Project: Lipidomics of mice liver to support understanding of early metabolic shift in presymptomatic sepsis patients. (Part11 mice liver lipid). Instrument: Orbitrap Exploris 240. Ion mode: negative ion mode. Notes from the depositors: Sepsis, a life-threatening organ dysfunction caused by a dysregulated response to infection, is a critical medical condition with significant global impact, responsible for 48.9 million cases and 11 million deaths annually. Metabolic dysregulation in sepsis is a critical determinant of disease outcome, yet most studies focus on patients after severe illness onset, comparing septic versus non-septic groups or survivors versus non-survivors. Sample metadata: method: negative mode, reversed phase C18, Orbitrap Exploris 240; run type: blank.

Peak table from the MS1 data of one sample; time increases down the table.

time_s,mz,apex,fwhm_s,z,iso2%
990,489.214,3.1e4,14,-,-
990,808.775,3.7e4,5,1,-
990,870.804,3.4e4,17,-,-
991,912.788,3.6e4,34,-,-
992,564.820,3.5e4,71,-,-
992,531.883,6.5e4,157,-,-
992,710.824,4.2e4,61,-,-
992,945.651,3.6e4,31,1,-
992,575.863,3.4e4,32,-,-
993,396.146,2.6e4,10,-,-
994,537.858,2.8e4,29,-,-
995,589.841,5.6e4,79,-,-
995,584.814,3.3e4,22,-,-
995,856.765,3.1e4,7,-,-
995,770.864,2.6e4,4,-,-
996,478.390,3.5e4,10,-,-
996,498.848,3.0e4,23,-,-
996,350.928,2.9e4,39,-,-
996,654.799,3.2e4,10,-,-
996,386.861,3.0e4,22,-,-
996,342.969,2.9e4,12,-,-
996,208.977,2.7e4,3,-,-
997,696.861,3.5e4,58,-,-
998,205.988,3.2e4,8,-,-
998,520.839,3.0e4,11,-,-
998,871.819,2.7e4,5,-,-
998,722.786,3.9e4,6,-,-
998,589.901,3.1e4,14,-,-
999,203.060,2.6e4,5,-,-
1000,700.794,3.2e4,18,-,-
1000,643.849,3.2e4,50,-,-
1000,928.764,3.1e4,7,-,-
1000,597.857,2.6e4,11,-,-
1000,694.784,3.4e4,61,-,-
1000,866.795,3.3e4,10,-,-
1000,762.771,2.9e4,24,-,-
1001,799.820,2.9e4,8,-,-
1001,639.856,2.7e4,5,-,-
1001,278.907,2.7e4,5,-,-
1002,342.883,2.6e4,7,-,-
1002,987.696,3.3e4,10,-,-
1003,390.893,3.1e4,21,-,-
1003,381.868,2.9e4,5,-,-
1003,714.775,2.8e4,9,-,-
1003,870.805,2.8e4,9,-,-
1003,834.772,4.5e4,30,-,-
1003,750.806,3.6e4,32,-,-
1003,637.833,3.1e4,17,-,-
1003,614.896,2.8e4,12,-,-
1003,433.078,2.6e4,9,-,-
1004,274.960,3.2e4,30,-,-
1004,673.834,2.9e4,5,-,-
1004,922.817,2.7e4,9,-,-
1005,515.131,3.1e4,24,-,-
1007,620.844,3.2e4,11,-,-
1007,860.777,3.2e4,5,-,-
1007,469.870,3.0e4,7,-,-
1007,688.832,3.5e4,56,-,-
1007,988.699,3.4e4,9,-,-
1007,543.874,3.1e4,45,-,-
1007,394.853,2.8e4,35,-,-
1007,902.763,2.7e4,7,-,-
1008,228.963,4.3e4,9,-,-
1008,632.807,3.5e4,39,-,-
1008,639.856,3.4e4,12,-,-
1008,563.835,2.6e4,7,-,-
1009,854.830,5.7e4,10,-,-
1009,296.951,3.2e4,95,-,-
1009,369.903,2.7e4,8,-,-
1009,461.881,2.6e4,38,-,-
1009,711.837,2.6e4,14,-,-
1010,877.663,7.8e4,10,1,-
1010,478.922,4.4e4,47,-,-
1010,496.833,3.9e4,33,-,-
1010,756.820,3.3e4,9,-,-
1010,683.831,3.1e4,12,-,-
1010,768.781,3.1e4,16,-,-
1010,912.788,2.8e4,7,-,-
1011,776.814,7.4e4,36,-,-
1011,734.830,5.3e4,36,-,-
1011,305.216,4.0e4,24,-,-
1011,581.526,3.7e4,7,-,-
1011,987.696,3.5e4,17,-,-
1011,778.813,3.2e4,10,-,-
1011,271.921,2.9e4,13,-,-
1011,515.899,2.8e4,49,-,-
1011,562.823,6.1e4,22,-,-
1011,449.312,5.7e4,7,-,-
1011,921.712,5.6e4,5,-,-
1011,344.135,4.8e4,7,-,-
1011,596.840,3.5e4,30,-,-
1011,679.819,2.8e4,23,-,-
1011,367.244,2.7e4,9,-,-
1012,506.861,4.9e4,20,-,-
1012,201.941,3.4e4,13,-,-
1012,492.109,3.3e4,31,-,-
1012,264.934,3.1e4,60,-,-
1012,696.783,2.6e4,7,-,-
1012,631.821,2.6e4,5,-,-
1013,284.924,5.9e4,10,-,-
1013,692.849,4.7e4,23,-,-
1013,293.178,4.0e4,14,-,-
1013,449.855,3.8e4,45,-,-
1013,245.893,2.9e4,7,-,-
1013,227.492,2.9e4,12,-,-
1013,537.858,2.8e4,37,-,-
1013,463.896,7.3e4,186,-,-
1013,792.789,4.5e4,34,-,-
1013,589.900,3.8e4,7,-,-
1013,782.762,3.5e4,7,-,-
1013,657.888,3.3e4,7,-,-
1013,492.821,3.3e4,20,-,-
1013,560.808,3.3e4,17,-,-
1013,512.167,3.1e4,32,-,-
1013,274.982,3.0e4,9,-,-
1013,429.859,3.0e4,9,-,-
1013,209.080,2.7e4,20,-,-
1013,614.831,2.7e4,16,-,-
1013,381.958,2.6e4,7,-,-
1014,494.106,2.9e4,12,-,-
1014,805.623,2.8e4,5,-,-
1014,231.918,2.7e4,10,-,-
1015,348.984,5.7e4,10,-,-
1015,774.801,3.9e4,48,-,-
1015,254.957,3.1e4,9,-,-
1015,298.157,2.7e4,7,-,-
1015,722.786,3.5e4,13,-,-
1015,484.868,3.2e4,8,-,-
1015,629.829,3.0e4,14,-,-
1016,840.789,3.6e4,13,-,-
1016,203.941,2.6e4,17,-,-
1017,912.789,4.3e4,8,-,-
1017,860.777,3.3e4,6,-,-
1019,836.771,2.7e4,6,-,-
1019,340.899,2.7e4,13,-,-
1019,928.768,2.7e4,5,-,-
1019,239.949,3.6e4,18,-,-
1019,773.808,2.6e4,5,-,-
1020,667.857,5.8e4,23,-,-
1020,630.810,4.9e4,39,-,-
1020,248.900,2.6e4,13,-,-
1021,516.827,3.5e4,22,-,-
1021,460.864,3.2e4,24,-,-
1021,247.890,2.7e4,4,-,-
1021,651.875,3.2e4,66,-,-
1022,575.863,3.3e4,15,-,-
1022,867.808,3.0e4,10,-,-
1022,469.870,2.6e4,29,-,-
1023,342.969,3.4e4,45,-,-
1023,793.800,2.9e4,9,-,-
1024,747.805,3.4e4,13,-,-
1024,631.822,3.3e4,5,-,-
1024,988.702,3.3e4,11,-,-
1024,902.761,3.1e4,6,-,-
1024,489.214,2.9e4,23,-,-
1024,298.156,2.8e4,8,-,-
1024,760.836,2.6e4,13,-,-
1025,359.875,3.0e4,27,-,-
1025,922.817,2.7e4,9,-,-
1026,632.808,4.0e4,11,-,-
1026,702.809,3.2e4,20,-,-
1026,356.923,2.8e4,7,-,-
1027,803.831,3.5e4,31,-,-
1027,634.823,3.2e4,15,-,-
1027,756.819,2.7e4,9,-,-
1028,390.880,4.1e4,16,-,-
1028,762.773,4.1e4,11,-,-
1028,789.790,3.2e4,13,-,-
1028,871.818,2.7e4,7,-,-
1028,719.862,2.7e4,7,-,-
1029,641.849,2.9e4,9,-,-
1029,870.805,2.7e4,11,-,-
1029,860.782,2.7e4,3,-,-
1029,546.909,2.7e4,7,-,-
1030,587.827,2.8e4,9,-,-
1030,507.294,2.6e4,14,-,-
1030,384.897,2.6e4,16,-,-
1030,717.785,2.6e4,8,-,-
1030,504.135,3.9e4,45,-,-
1030,229.921,3.6e4,41,-,-
1030,217.865,3.0e4,8,-,-
1031,790.777,2.7e4,8,-,-
1032,574.849,5.9e4,70,-,-
1032,768.782,2.8e4,4,-,-
1032,307.923,3.9e4,12,-,-
1032,589.901,3.9e4,25,-,-
1032,201.941,3.7e4,15,-,-
1032,715.785,2.7e4,14,-,-
1033,494.835,4.6e4,32,-,-
1033,760.837,3.2e4,7,-,-
1034,204.974,3.1e4,11,-,-
1034,324.869,2.6e4,10,-,-
1034,700.795,3.7e4,58,-,-
1034,762.772,2.8e4,14,-,-
1034,492.109,2.7e4,14,-,-
1034,614.896,2.6e4,9,-,-
1035,383.865,3.4e4,21,-,-
1035,665.843,3.0e4,13,-,-
1035,350.928,2.7e4,26,-,-
1035,711.837,2.6e4,5,-,-
